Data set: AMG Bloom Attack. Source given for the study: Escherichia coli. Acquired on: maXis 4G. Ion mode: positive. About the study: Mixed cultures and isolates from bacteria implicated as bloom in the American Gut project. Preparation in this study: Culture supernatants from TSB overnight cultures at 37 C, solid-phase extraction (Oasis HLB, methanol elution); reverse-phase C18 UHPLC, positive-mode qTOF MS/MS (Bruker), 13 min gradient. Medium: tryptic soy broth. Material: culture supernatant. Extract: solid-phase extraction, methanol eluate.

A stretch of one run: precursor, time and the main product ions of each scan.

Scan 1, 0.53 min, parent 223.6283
mz=104.0535 int=100
mz=84.0825 int=66
mz=147.1145 int=58
mz=129.1071 int=57
mz=175.0919 int=44
mz=130.0729 int=29
mz=127.0890 int=27
mz=159.0651 int=23
mz=141.1038 int=18
mz=131.0729 int=17
mz=200.1320 int=17
mz=155.0825 int=15
mz=130.0897 int=14
mz=84.0471 int=12
mz=108.0542 int=12
mz=105.0444 int=11
mz=125.0706 int=11
mz=86.1009 int=11
mz=184.1230 int=11
mz=127.0413 int=10
mz=151.0897 int=9
mz=158.0684 int=9
mz=106.0548 int=9
mz=159.9678 int=9
mz=176.0976 int=9
mz=163.0887 int=8
mz=78.0399 int=8
mz=166.0891 int=8

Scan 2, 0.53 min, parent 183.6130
mz=110.0714 int=100
mz=86.0980 int=72
mz=116.0726 int=17
mz=169.0467 int=13
mz=83.0615 int=11
mz=138.0680 int=11
mz=113.9660 int=10
mz=111.0849 int=10
mz=159.9708 int=9
mz=156.0768 int=8
mz=120.0814 int=7
mz=108.9604 int=7
mz=171.0539 int=7
mz=125.0699 int=6
mz=130.9675 int=6
mz=163.0812 int=6
mz=155.1308 int=6
mz=131.9745 int=5
mz=137.0462 int=5
mz=108.1127 int=5
mz=177.9794 int=5
mz=148.9827 int=5
mz=112.0652 int=4
mz=125.0305 int=4
mz=141.9604 int=4
mz=84.0837 int=4
mz=140.9860 int=4
mz=81.0463 int=4

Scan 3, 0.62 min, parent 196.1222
mz=120.0811 int=100
mz=84.0823 int=15
mz=147.1123 int=12
mz=154.0779 int=7
mz=169.1351 int=7
mz=130.0928 int=7
mz=153.0710 int=7
mz=157.0960 int=6
mz=129.1019 int=6
mz=121.0787 int=6
mz=96.0558 int=5
mz=82.0512 int=4
mz=83.0121 int=4
mz=181.1261 int=4
mz=93.0704 int=4
mz=103.0457 int=4
mz=124.1127 int=4
mz=167.1113 int=4
mz=130.0659 int=4
mz=180.0616 int=4
mz=91.0564 int=3
mz=113.9618 int=3
mz=136.0521 int=3
mz=174.1128 int=3
mz=117.0464 int=3
mz=137.0480 int=3
mz=148.0501 int=3
mz=180.1241 int=3

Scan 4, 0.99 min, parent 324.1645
mz=292.1653 int=100
mz=272.1369 int=92
mz=210.0917 int=85
mz=229.1584 int=52
mz=200.1518 int=32
mz=178.0911 int=30
mz=112.0866 int=29
mz=269.1637 int=27
mz=301.1656 int=22
mz=201.0863 int=22
mz=164.0905 int=16
mz=129.1079 int=16
mz=130.0644 int=16
mz=86.0990 int=15
mz=214.0944 int=14
mz=183.1511 int=14
mz=195.0839 int=14
mz=213.0896 int=13
mz=110.0728 int=12
mz=136.0756 int=10
mz=281.1510 int=10
mz=273.1434 int=10
mz=304.0918 int=9
mz=120.0821 int=9
mz=275.0933 int=9
mz=271.0926 int=9
mz=159.0989 int=8
mz=244.1245 int=8

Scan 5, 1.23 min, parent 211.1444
mz=211.1462 int=100
mz=143.9967 int=31
mz=183.1476 int=21
mz=98.0610 int=17
mz=177.1228 int=12
mz=91.0540 int=11
mz=86.0932 int=10
mz=185.0629 int=9
mz=191.0174 int=9
mz=155.1457 int=8
mz=124.0766 int=7
mz=183.1201 int=7
mz=110.0604 int=7
mz=141.0959 int=7
mz=153.0686 int=6
mz=133.0260 int=6
mz=185.0915 int=6
mz=154.0666 int=6
mz=184.8910 int=5
mz=192.0938 int=5

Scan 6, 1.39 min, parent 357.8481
mz=152.0797 int=100
mz=144.0813 int=72
mz=84.0826 int=71
mz=86.0978 int=45
mz=120.0778 int=44
mz=129.1028 int=44
mz=163.0497 int=30
mz=244.1594 int=28
mz=336.8528 int=22
mz=134.0732 int=21
mz=352.1700 int=21
mz=356.2158 int=19
mz=107.0558 int=19
mz=212.1318 int=16
mz=224.0774 int=16
mz=100.0390 int=16
mz=357.8429 int=15
mz=287.0786 int=15
mz=302.7813 int=15
mz=352.8291 int=14
mz=102.0581 int=14
mz=250.1156 int=14
mz=351.1815 int=14
mz=233.1606 int=13
mz=261.1264 int=13
mz=331.1062 int=13
mz=82.0525 int=12
mz=135.0824 int=12

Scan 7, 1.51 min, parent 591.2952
mz=591.2903 int=100
mz=332.1452 int=62
mz=110.0715 int=51
mz=178.1332 int=27
mz=185.0927 int=24
mz=157.0988 int=21
mz=223.1581 int=17
mz=235.0960 int=17
mz=251.1487 int=15
mz=425.7314 int=13
mz=518.2646 int=12
mz=310.1895 int=11
mz=335.0929 int=11
mz=148.0606 int=11
mz=138.0638 int=10
mz=223.1135 int=10
mz=84.0444 int=9
mz=582.2831 int=9
mz=474.2617 int=9
mz=351.1747 int=8
mz=517.7593 int=8
mz=241.0340 int=8
mz=475.2629 int=8
mz=361.2088 int=7
mz=254.1167 int=7
mz=460.6807 int=7
mz=155.0810 int=7
mz=303.0641 int=7

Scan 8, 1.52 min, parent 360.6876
mz=116.0713 int=100
mz=360.6901 int=70
mz=289.1569 int=62
mz=110.0707 int=57
mz=333.0518 int=35
mz=84.0782 int=25
mz=129.1052 int=24
mz=235.1153 int=22
mz=239.1485 int=20
mz=251.1493 int=20
mz=181.0602 int=19
mz=244.1623 int=14
mz=176.1133 int=13
mz=337.1329 int=13
mz=117.0727 int=13
mz=134.0695 int=13
mz=189.1209 int=12
mz=359.1497 int=12
mz=355.1682 int=11
mz=253.1332 int=11
mz=245.1329 int=11
mz=334.0627 int=11
mz=110.0410 int=10
mz=130.0664 int=10
mz=244.1233 int=10
mz=298.9489 int=10
mz=335.0877 int=10
mz=217.0819 int=10

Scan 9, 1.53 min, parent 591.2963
mz=591.2972 int=100
mz=223.1574 int=39
mz=332.1445 int=38
mz=110.0720 int=29
mz=178.1358 int=25
mz=251.1503 int=16
mz=333.1524 int=13
mz=474.2549 int=12
mz=517.7717 int=11
mz=582.2849 int=10
mz=424.7177 int=9
mz=157.0999 int=9
mz=185.0916 int=9
mz=376.1922 int=8
mz=361.2024 int=8
mz=148.0628 int=7
mz=240.1333 int=7
mz=425.2186 int=7
mz=474.7503 int=6
mz=84.0441 int=6
mz=583.3116 int=6
mz=460.2566 int=5
mz=129.1053 int=5
mz=332.1888 int=5
mz=239.1486 int=5
mz=136.0747 int=5
mz=503.7667 int=5
mz=304.6860 int=5

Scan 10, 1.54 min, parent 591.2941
mz=591.2916 int=100
mz=332.1438 int=50
mz=110.0714 int=37
mz=223.1561 int=25
mz=251.1505 int=21
mz=178.1344 int=19
mz=474.2568 int=13
mz=333.1487 int=10
mz=157.0982 int=9
mz=129.1042 int=9
mz=86.0969 int=9
mz=517.7669 int=7
mz=425.2214 int=7
mz=361.2052 int=7
mz=111.0727 int=7
mz=239.1556 int=6
mz=235.0945 int=6
mz=425.7258 int=6
mz=460.2575 int=5
mz=206.1329 int=5
mz=526.7760 int=5
mz=240.1366 int=5
mz=344.1773 int=5
mz=426.2352 int=5
mz=582.2800 int=5
mz=582.7833 int=4
mz=474.7413 int=4
mz=224.1564 int=4

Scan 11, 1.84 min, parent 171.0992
mz=171.0995 int=100
mz=150.0085 int=18
mz=129.9420 int=10
mz=150.0426 int=9
mz=106.9555 int=8
mz=144.1031 int=7
mz=148.0193 int=7
mz=130.0147 int=6
mz=146.9758 int=6
mz=126.0527 int=3

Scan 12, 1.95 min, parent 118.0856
mz=118.0843 int=100
mz=96.5136 int=10

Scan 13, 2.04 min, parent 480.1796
mz=251.0841 int=100
mz=183.1508 int=12
mz=252.0837 int=11
mz=253.0820 int=7
mz=211.1443 int=7
mz=284.1619 int=5
mz=136.0761 int=3
mz=229.1605 int=3
mz=270.1461 int=2
mz=318.1698 int=2
mz=269.1122 int=2
mz=187.1055 int=2
mz=386.0409 int=2
mz=380.1898 int=2
mz=254.0848 int=2
mz=277.1541 int=2
mz=156.0773 int=2
mz=375.2296 int=1
mz=292.1104 int=1
mz=125.0718 int=1
mz=234.1030 int=1
mz=235.1130 int=1
mz=253.1271 int=1
mz=173.0868 int=1
mz=270.1228 int=1
mz=337.8445 int=1
mz=427.1651 int=1
mz=189.0745 int=1

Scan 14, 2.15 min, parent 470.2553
mz=244.1297 int=100
mz=227.0856 int=26
mz=181.1314 int=21
mz=209.1286 int=12
mz=151.0874 int=11
mz=199.0865 int=11
mz=245.1323 int=10
mz=153.1406 int=9
mz=129.1012 int=7
mz=84.0441 int=7
mz=229.1563 int=6
mz=452.2597 int=6
mz=147.0769 int=5
mz=123.0934 int=5
mz=86.0965 int=5
mz=468.2821 int=5
mz=227.1231 int=4
mz=249.1042 int=4
mz=136.0759 int=4
mz=182.1384 int=4
mz=171.0955 int=3
mz=128.0738 int=3
mz=154.1414 int=3
mz=130.0513 int=3
mz=110.0700 int=3
mz=266.1472 int=3
mz=152.0823 int=3
mz=253.1297 int=3

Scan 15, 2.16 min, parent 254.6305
mz=84.0443 int=100
mz=110.0723 int=96
mz=86.0949 int=51
mz=227.1147 int=48
mz=84.0830 int=18
mz=120.0830 int=18
mz=166.0649 int=15
mz=251.1584 int=14
mz=116.0729 int=12
mz=178.1378 int=10
mz=210.1236 int=10
mz=136.0766 int=10
mz=93.0690 int=9
mz=121.0818 int=9
mz=210.1059 int=9
mz=141.0707 int=9
mz=96.0429 int=8
mz=212.9546 int=8
mz=238.1224 int=8
mz=181.0966 int=8
mz=209.1032 int=8
mz=145.1063 int=7
mz=158.1089 int=7
mz=211.0902 int=7
mz=86.0417 int=7
mz=182.0228 int=7
mz=219.1231 int=7
mz=161.1086 int=6

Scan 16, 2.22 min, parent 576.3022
mz=314.1724 int=100
mz=576.2999 int=45
mz=217.1206 int=34
mz=229.1571 int=32
mz=110.0716 int=29
mz=350.1390 int=28
mz=266.1263 int=27
mz=155.0931 int=27
mz=419.7216 int=25
mz=376.1911 int=25
mz=428.2164 int=22
mz=120.0478 int=22
mz=235.1193 int=20
mz=245.1292 int=20
mz=120.0815 int=17
mz=331.1625 int=16
mz=315.1754 int=16
mz=363.1778 int=14
mz=468.2472 int=14
mz=420.2197 int=13
mz=148.0438 int=12
mz=249.0991 int=10
mz=207.1255 int=9
mz=332.1281 int=9
mz=185.0919 int=8
mz=405.7234 int=7
mz=130.0861 int=7
mz=573.3159 int=7

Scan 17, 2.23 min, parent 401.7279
mz=244.1302 int=100
mz=84.0808 int=31
mz=147.0771 int=28
mz=299.2094 int=25
mz=136.0759 int=20
mz=227.1044 int=16
mz=129.1022 int=12
mz=396.2618 int=11
mz=261.1236 int=11
mz=245.1348 int=10
mz=130.0501 int=10
mz=233.1297 int=7
mz=281.1988 int=7
mz=181.1341 int=6
mz=183.1497 int=5
mz=338.8481 int=4
mz=300.2105 int=4
mz=115.0869 int=4
mz=101.1074 int=3
mz=182.1315 int=3
mz=282.1853 int=3
mz=84.0450 int=3
mz=200.1404 int=3
mz=155.1185 int=3
mz=266.1669 int=3
mz=271.2132 int=3
mz=397.2646 int=2
mz=183.1142 int=2

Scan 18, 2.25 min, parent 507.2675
mz=507.2658 int=100
mz=110.0713 int=66
mz=244.1661 int=38
mz=129.1027 int=17
mz=84.0810 int=14
mz=266.1610 int=12
mz=147.1137 int=9
mz=226.1530 int=6
mz=371.6936 int=5
mz=377.1987 int=5
mz=395.2064 int=5
mz=485.7427 int=5
mz=217.1239 int=5
mz=422.2133 int=5
mz=248.1514 int=4
mz=155.0948 int=4
mz=485.2445 int=4
mz=438.7383 int=4
mz=488.2968 int=4
mz=498.2593 int=4
mz=245.1717 int=3
mz=84.0442 int=3
mz=168.1111 int=3
mz=267.1651 int=3
mz=312.1540 int=3
mz=420.2119 int=3
mz=83.0596 int=3
mz=181.0991 int=3

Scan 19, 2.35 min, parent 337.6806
mz=244.1303 int=100
mz=143.1183 int=69
mz=233.1294 int=20
mz=147.0772 int=18
mz=171.1134 int=16
mz=130.0505 int=14
mz=136.0762 int=13
mz=261.1239 int=12
mz=227.1038 int=11
mz=245.1334 int=9
mz=84.0445 int=8
mz=144.1221 int=5
mz=268.1678 int=4
mz=115.0867 int=2
mz=202.1223 int=2
mz=101.0710 int=2
mz=116.0716 int=2
mz=262.1287 int=2
mz=234.1345 int=2
mz=330.1840 int=2
mz=84.0821 int=1
mz=129.1020 int=1
mz=198.1244 int=1
mz=102.0558 int=1
mz=226.1207 int=1

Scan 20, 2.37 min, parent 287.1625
mz=116.0709 int=100
mz=214.1311 int=62
mz=142.0980 int=31
mz=186.1365 int=22
mz=112.0872 int=16
mz=169.1084 int=13
mz=127.0869 int=13
mz=120.0813 int=13
mz=155.0815 int=9
mz=117.0734 int=6
mz=113.0708 int=6
mz=197.1060 int=6
mz=215.1346 int=5
mz=217.1343 int=4
mz=156.0954 int=4
mz=86.0960 int=3
mz=157.1076 int=3
mz=152.0808 int=3
mz=111.0900 int=2
mz=187.1346 int=2
mz=170.1093 int=2
mz=115.0857 int=2
mz=129.1138 int=2
mz=121.0837 int=2
mz=98.0609 int=2
mz=140.0815 int=2
mz=84.0435 int=2
mz=245.1291 int=2

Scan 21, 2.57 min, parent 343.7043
mz=229.1561 int=100
mz=142.0979 int=39
mz=214.1313 int=37
mz=156.0957 int=22
mz=169.1098 int=14
mz=186.1362 int=11
mz=311.1841 int=11
mz=112.0871 int=11
mz=120.0811 int=11
mz=127.0868 int=10
mz=230.1593 int=10
mz=197.1044 int=8
mz=157.1090 int=7
mz=155.0828 int=6
mz=183.1492 int=5
mz=217.1349 int=4
mz=113.0714 int=3
mz=215.1327 int=3
mz=86.0960 int=3
mz=154.0981 int=3
mz=216.1360 int=2
mz=310.2014 int=2
mz=116.0715 int=2
mz=115.0872 int=2
mz=140.0805 int=2
mz=132.1029 int=2
mz=231.1635 int=2
mz=312.1868 int=2

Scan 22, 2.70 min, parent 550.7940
mz=230.1145 int=100
mz=136.0760 int=31
mz=155.0820 int=21
mz=365.2195 int=18
mz=235.1453 int=16
mz=217.1339 int=13
mz=337.2240 int=13
mz=231.1173 int=11
mz=183.1491 int=10
mz=213.0879 int=9
mz=263.1398 int=8
mz=245.1291 int=7
mz=127.0874 int=5
mz=252.1358 int=5
mz=360.1941 int=4
mz=133.0611 int=4
mz=120.0813 int=4
mz=399.2049 int=4
mz=366.2210 int=4
mz=137.0778 int=4
mz=240.1716 int=4
mz=236.1481 int=3
mz=116.0704 int=3
mz=338.2291 int=2
mz=218.1371 int=2
mz=264.1416 int=2
mz=86.0960 int=2
mz=232.1188 int=2

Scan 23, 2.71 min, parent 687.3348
mz=229.1557 int=100
mz=217.0837 int=29
mz=440.2511 int=28
mz=167.0831 int=15
mz=120.0810 int=13
mz=212.1039 int=13
mz=230.1592 int=12
mz=288.1202 int=12
mz=189.0881 int=11
mz=185.0927 int=10
mz=207.1140 int=10
mz=534.2217 int=9
mz=157.0987 int=8
mz=171.0773 int=7
mz=309.1437 int=7
mz=441.2573 int=7
mz=343.1985 int=6
mz=218.0909 int=5
mz=535.2644 int=5
mz=86.0968 int=5
mz=314.1507 int=5
mz=235.1096 int=5
mz=129.0661 int=5
mz=195.0773 int=4
mz=419.1959 int=4
mz=647.3065 int=4
mz=619.2737 int=4
mz=184.1083 int=4

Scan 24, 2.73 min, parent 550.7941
mz=230.1145 int=100
mz=136.0760 int=36
mz=155.0820 int=25
mz=365.2202 int=22
mz=235.1453 int=20
mz=217.1345 int=17
mz=337.2254 int=15
mz=183.1498 int=13
mz=231.1170 int=11
mz=213.0879 int=11
mz=245.1290 int=10
mz=263.1413 int=8
mz=120.0814 int=8
mz=127.0873 int=8
mz=252.1358 int=6
mz=133.0608 int=4
mz=86.0958 int=4
mz=366.2254 int=4
mz=399.2043 int=4
mz=240.1707 int=4
mz=137.0788 int=3
mz=360.1941 int=3
mz=236.1472 int=3
mz=116.0705 int=3
mz=218.1373 int=3
mz=338.2276 int=3
mz=156.0848 int=2
mz=233.1299 int=2

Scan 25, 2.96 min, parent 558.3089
mz=236.1409 int=100
mz=151.0488 int=46
mz=219.1145 int=36
mz=163.0518 int=24
mz=215.1391 int=21
mz=264.1355 int=20
mz=152.0358 int=19
mz=86.0979 int=17
mz=237.1374 int=17
mz=134.0218 int=14
mz=195.1106 int=12
mz=176.1082 int=11
mz=183.1462 int=10
mz=329.1533 int=8
mz=245.1080 int=8
mz=211.1469 int=8
mz=148.1114 int=7
mz=200.1423 int=6
mz=147.0722 int=6
mz=165.0596 int=6
mz=229.1518 int=6
mz=167.0822 int=5
mz=216.1451 int=5
mz=98.0614 int=5
mz=491.2659 int=5
mz=133.0384 int=5
mz=217.1312 int=5
mz=244.1288 int=5

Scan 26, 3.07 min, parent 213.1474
mz=213.1484 int=100
mz=198.0728 int=13
mz=100.0761 int=9
mz=115.0953 int=7
mz=159.0201 int=7
mz=167.9472 int=7
mz=140.1334 int=6
mz=131.9304 int=6
mz=167.0858 int=6
mz=123.0769 int=5
mz=87.1018 int=5
mz=125.9831 int=5
mz=155.0791 int=5
mz=190.9722 int=5
mz=133.9785 int=5
mz=134.9873 int=5
mz=187.1249 int=5
mz=125.0942 int=4

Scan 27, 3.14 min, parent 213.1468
mz=213.1471 int=100
mz=87.0997 int=4
mz=132.0845 int=3
mz=190.0732 int=2
mz=185.1729 int=2
mz=113.1072 int=2
mz=193.0193 int=2
mz=149.9383 int=2
mz=109.0948 int=2
mz=100.0735 int=2
mz=125.9884 int=2
mz=123.0824 int=2
mz=190.9686 int=2
mz=84.0750 int=2
mz=98.0626 int=2
mz=172.9546 int=1
mz=195.0311 int=1
mz=102.0703 int=1
mz=119.0585 int=1
mz=84.0438 int=1
mz=166.1258 int=1

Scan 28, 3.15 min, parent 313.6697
mz=273.1357 int=100
mz=116.0707 int=86
mz=178.0620 int=74
mz=301.1309 int=65
mz=206.0565 int=32
mz=217.0710 int=16
mz=274.1383 int=12
mz=160.0527 int=10
mz=179.0662 int=10
mz=188.0437 int=9
mz=207.0558 int=7
mz=86.0938 int=6
mz=302.1353 int=5
mz=205.0829 int=5
mz=133.0318 int=4
mz=273.0550 int=4
mz=132.0552 int=4
mz=106.0730 int=4
mz=128.0523 int=4
mz=187.0619 int=3
mz=266.1404 int=3
mz=184.1581 int=3
mz=205.0609 int=3
mz=238.1453 int=3
mz=262.1215 int=3
mz=177.9692 int=3
mz=142.0555 int=3
mz=167.0595 int=3

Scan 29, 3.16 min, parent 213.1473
mz=213.1477 int=100
mz=140.1409 int=12
mz=139.0402 int=11
mz=95.0576 int=9
mz=87.1019 int=8
mz=185.0714 int=7
mz=121.0984 int=7
mz=102.9595 int=6
mz=183.1505 int=6
mz=185.1587 int=6
mz=187.1234 int=6
mz=165.9624 int=5
mz=143.9924 int=4

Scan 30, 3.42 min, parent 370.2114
mz=273.1376 int=100
mz=301.1324 int=70
mz=178.0637 int=49
mz=229.1595 int=37
mz=274.1369 int=28
mz=205.9711 int=19
mz=206.0532 int=19
mz=279.9988 int=17
mz=311.1326 int=16
mz=183.0927 int=14
mz=183.1539 int=14
mz=230.1563 int=14
mz=178.0103 int=14
mz=228.9635 int=14
mz=160.0483 int=13
mz=183.1318 int=13
mz=179.0664 int=13
mz=218.0753 int=12
mz=167.9885 int=12
mz=188.0419 int=12
mz=199.9939 int=12
mz=330.0939 int=11
mz=211.0712 int=10
mz=132.0568 int=10
mz=308.0407 int=10
mz=303.1291 int=10
mz=318.0607 int=10
mz=322.9626 int=10

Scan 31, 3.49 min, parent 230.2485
mz=230.2500 int=100
mz=181.0994 int=21
mz=212.2375 int=15
mz=216.1178 int=15
mz=125.0712 int=14
mz=153.1090 int=13
mz=168.9489 int=10
mz=201.9927 int=10
mz=181.0484 int=9
mz=207.9201 int=9
mz=217.0646 int=7
mz=211.1484 int=6

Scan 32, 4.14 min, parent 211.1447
mz=211.1461 int=100
mz=86.0945 int=12
mz=114.0962 int=11
mz=116.9870 int=8
mz=194.1160 int=7
mz=156.0574 int=7
mz=171.0731 int=7
mz=151.0076 int=7
mz=149.0101 int=6
mz=151.9366 int=6
mz=183.1536 int=5
mz=209.1263 int=5
mz=138.1214 int=4
mz=144.0436 int=4
mz=189.0385 int=4
mz=170.9312 int=4
mz=146.9164 int=3

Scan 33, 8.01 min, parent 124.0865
mz=124.0870 int=100
mz=123.0899 int=10
mz=124.0614 int=5
mz=124.0334 int=3

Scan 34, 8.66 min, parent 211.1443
mz=211.1472 int=100
mz=86.0956 int=11
mz=165.0554 int=9
mz=150.1010 int=8
mz=111.0920 int=8
mz=135.1164 int=8
mz=154.0983 int=8
mz=108.0797 int=7
mz=123.0765 int=7
mz=194.1168 int=6
mz=145.0235 int=6
mz=193.1954 int=5

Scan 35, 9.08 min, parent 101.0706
mz=101.0713 int=100
mz=100.0785 int=5

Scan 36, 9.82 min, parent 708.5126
mz=663.4543 int=100
mz=495.2649 int=98
mz=664.4520 int=38
mz=607.3907 int=36
mz=439.2006 int=34
mz=327.0775 int=29
mz=383.1403 int=24
mz=496.2673 int=20
mz=551.3221 int=18
mz=251.0465 int=15
mz=440.2119 int=8
mz=708.5049 int=8
mz=665.4506 int=8
mz=552.3439 int=8
mz=608.4052 int=7
mz=307.1115 int=7
mz=328.0810 int=6
mz=497.2732 int=5
mz=609.3950 int=5
mz=384.1319 int=4
mz=441.2173 int=3
mz=147.1099 int=3
mz=363.1733 int=3
mz=252.0537 int=3
mz=705.4819 int=3
mz=663.3517 int=2
mz=327.8600 int=2
mz=495.3361 int=2

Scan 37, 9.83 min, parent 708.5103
mz=663.4536 int=100
mz=664.4573 int=46
mz=495.2672 int=41
mz=607.3867 int=29
mz=439.2010 int=23
mz=327.0749 int=15
mz=608.3937 int=12
mz=496.2642 int=11
mz=665.4578 int=11
mz=551.3304 int=10
mz=383.1408 int=10
mz=251.0446 int=6
mz=440.2103 int=6
mz=708.5070 int=5
mz=552.3351 int=4
mz=497.2710 int=3
mz=328.0824 int=3
mz=307.1101 int=2
mz=384.1430 int=2
mz=233.0387 int=2
mz=706.8186 int=1
mz=252.0510 int=1
mz=609.3923 int=1
mz=495.1860 int=1
mz=553.3293 int=1
mz=269.0569 int=1
mz=442.2236 int=1
mz=706.1289 int=1

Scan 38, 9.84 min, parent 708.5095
mz=663.4514 int=100
mz=664.4554 int=41
mz=495.2649 int=37
mz=607.3896 int=23
mz=439.2012 int=22
mz=327.0793 int=14
mz=608.3885 int=10
mz=551.3260 int=9
mz=383.1407 int=9
mz=496.2675 int=9
mz=708.5146 int=7
mz=665.4571 int=7
mz=251.0458 int=6
mz=440.2048 int=6
mz=552.3310 int=4
mz=497.2764 int=2
mz=328.0803 int=2
mz=609.3954 int=2
mz=363.1660 int=2
mz=384.1451 int=1
mz=307.1078 int=1
mz=233.0355 int=1
mz=441.2056 int=1

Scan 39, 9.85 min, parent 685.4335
mz=685.4351 int=100
mz=665.4610 int=3
mz=190.8997 int=3
mz=609.3777 int=2
mz=384.1367 int=1
mz=440.2087 int=1
mz=347.0431 int=1
mz=298.9705 int=1
mz=273.1169 int=1
mz=80.9472 int=1
mz=165.9218 int=1
mz=383.1406 int=1
mz=149.0703 int=1
mz=309.3236 int=1
mz=496.2720 int=1
mz=365.1878 int=1
mz=216.9237 int=1
mz=360.1553 int=1
mz=379.1538 int=1
mz=412.9406 int=1
mz=608.3466 int=1
mz=664.6509 int=1
mz=226.9475 int=1
mz=308.3118 int=1
mz=308.8174 int=1
mz=312.1911 int=1
mz=327.0767 int=1
mz=517.0630 int=1

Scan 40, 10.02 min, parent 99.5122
mz=97.0097 int=100
mz=88.0046 int=46
mz=98.0063 int=36
mz=79.0016 int=10
mz=97.1258 int=5
mz=88.9993 int=5
mz=97.0574 int=4
mz=94.9400 int=4
mz=93.9549 int=2

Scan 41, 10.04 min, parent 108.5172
mz=96.0094 int=100
mz=87.0042 int=54
mz=106.0146 int=33
mz=97.0085 int=18
mz=105.0126 int=15
mz=86.0060 int=7
mz=104.0360 int=6
mz=95.0110 int=6
mz=98.0141 int=5
mz=88.0065 int=4
mz=90.9475 int=4
mz=77.0040 int=4
mz=82.0149 int=3
mz=89.9382 int=3
mz=93.9513 int=3
mz=78.0000 int=3
mz=99.0151 int=2
mz=104.0172 int=2
mz=81.9372 int=2
mz=98.9496 int=2
mz=99.9447 int=2

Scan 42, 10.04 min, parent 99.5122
mz=97.0091 int=100
mz=88.0039 int=32
mz=98.0102 int=15
mz=96.0113 int=8
mz=89.0039 int=7
mz=74.9377 int=6
mz=78.9993 int=5
mz=77.9985 int=4
mz=90.9456 int=3
mz=87.0054 int=3
mz=85.9411 int=1
mz=92.9518 int=1
mz=77.9290 int=1

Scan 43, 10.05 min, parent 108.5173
mz=96.0088 int=100
mz=87.0039 int=85
mz=95.0115 int=18
mz=86.0055 int=12
mz=97.0105 int=12
mz=105.0132 int=10
mz=77.9998 int=7
mz=99.0128 int=4
mz=88.0047 int=4
mz=107.0148 int=3
mz=96.0334 int=3
mz=95.0838 int=3
mz=98.0126 int=3
mz=99.9574 int=2
mz=91.0836 int=2
mz=92.9472 int=2
mz=86.9364 int=2
mz=96.1150 int=2
mz=83.9973 int=2
mz=87.1139 int=1
mz=89.0041 int=1
mz=90.9452 int=1
mz=97.8798 int=1

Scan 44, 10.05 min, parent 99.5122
mz=97.0104 int=100
mz=87.0038 int=44
mz=88.0035 int=31
mz=96.0105 int=30
mz=98.0079 int=21
mz=90.9473 int=12
mz=89.0038 int=10
mz=78.0018 int=5

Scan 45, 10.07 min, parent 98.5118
mz=87.0031 int=100
mz=96.0089 int=81
mz=97.0075 int=11
mz=86.0056 int=7
mz=88.0046 int=6
mz=90.9472 int=4
mz=88.0242 int=4
mz=77.9978 int=3
mz=95.0084 int=2
mz=86.9811 int=2
mz=87.0310 int=2

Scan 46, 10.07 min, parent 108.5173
mz=87.0037 int=100
mz=96.0093 int=57
mz=105.0139 int=14
mz=95.0109 int=10
mz=97.0082 int=7
mz=88.0042 int=6
mz=86.0082 int=6
mz=99.0116 int=6
mz=78.0040 int=3
mz=98.0196 int=2
mz=106.0148 int=2
mz=88.9542 int=2
mz=90.9453 int=2
mz=77.9036 int=2
mz=105.0982 int=1
mz=107.0118 int=1

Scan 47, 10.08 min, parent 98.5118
mz=96.0087 int=100
mz=87.0038 int=76
mz=97.0070 int=5
mz=88.0044 int=5
mz=95.0122 int=5
mz=90.9474 int=3
mz=95.9536 int=3
mz=90.9329 int=2
mz=77.9947 int=2
mz=89.9650 int=2
mz=94.0077 int=2
mz=82.9994 int=2
mz=88.0243 int=1
mz=96.9233 int=1
mz=91.9469 int=1

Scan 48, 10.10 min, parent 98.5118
mz=96.0091 int=100
mz=87.0039 int=82
mz=97.0091 int=12
mz=95.0110 int=7
mz=77.9993 int=5
mz=90.9488 int=5
mz=86.0057 int=5
mz=88.0066 int=3
mz=78.0207 int=2
mz=86.9373 int=1
mz=96.0542 int=1
mz=86.9693 int=1
mz=96.9072 int=1
mz=78.1113 int=1

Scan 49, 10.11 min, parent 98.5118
mz=96.0090 int=100
mz=87.0045 int=95
mz=77.9985 int=8
mz=86.0060 int=7
mz=95.0123 int=4
mz=90.9462 int=4
mz=97.0102 int=3
mz=88.0037 int=2
mz=96.0859 int=2
mz=87.0497 int=2
mz=89.0012 int=1
mz=82.9976 int=1
mz=89.9402 int=1

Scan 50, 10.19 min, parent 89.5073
mz=87.0039 int=100
mz=77.9980 int=7
mz=86.0055 int=6
mz=77.0145 int=1

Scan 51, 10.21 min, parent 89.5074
mz=87.0041 int=100
mz=77.9993 int=6
mz=82.9960 int=3
mz=86.0065 int=3
mz=88.0045 int=2
mz=86.1087 int=1
